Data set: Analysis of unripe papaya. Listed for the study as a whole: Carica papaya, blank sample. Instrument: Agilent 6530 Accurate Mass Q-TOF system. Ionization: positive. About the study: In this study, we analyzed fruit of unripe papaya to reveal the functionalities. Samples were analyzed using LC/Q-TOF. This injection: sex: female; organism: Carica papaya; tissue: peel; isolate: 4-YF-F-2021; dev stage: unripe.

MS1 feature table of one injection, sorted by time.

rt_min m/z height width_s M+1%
5.52 140.957 1.9e3 4 -
5.53 176.025 1.2e3 7 -
5.54 100.936 1.3e3 5 -
5.56 142.963 1.8e3 9 -
5.56 131.931 1.4e3 8 -
5.56 143.959 1.2e3 12 -
5.57 172.969 1.3e3 2 -
5.60 186.959 1.9e3 2 -
5.60 77.502 1.2e3 9 -
5.62 191.955 1.4e3 6 -
5.63 100.933 1.6e3 3 -
5.63 182.983 2.9e3 19 -
5.64 175.017 1.2e3 5 -
5.65 112.958 1.9e3 16 -
5.65 113.962 1.5e3 4 -
5.65 270.131 1.5e3 2 -
5.66 121.138 1.6e3 20 -
5.67 131.928 1.2e3 2 -
5.68 114.982 1.8e3 36 -
5.68 176.029 1.2e3 5 -
5.68 149.044 2.0e3 21 -
5.68 142.962 1.5e3 2 -
5.69 249.995 1.9e3 12 -
5.69 959.964 1.7e3 20 -
5.69 154.966 1.2e3 9 -
5.70 140.956 2.0e3 13 -
5.70 172.970 1.4e3 3 -
5.71 89.940 1.3e3 33 -
5.72 109.944 1.2e3 31 -
5.72 182.983 2.9e3 3 -
5.72 98.981 1.9e3 9 -
5.72 139.967 1.6e3 13 -
5.75 111.984 1.6e3 16 -
5.75 186.959 1.4e3 2 -
5.75 139.965 1.4e3 5 -
5.77 159.966 1.2e3 1 -
5.78 100.933 1.4e3 16 -
5.79 182.981 2.7e3 2 -
5.79 172.974 1.2e3 3 -
5.80 140.954 1.6e3 3 -
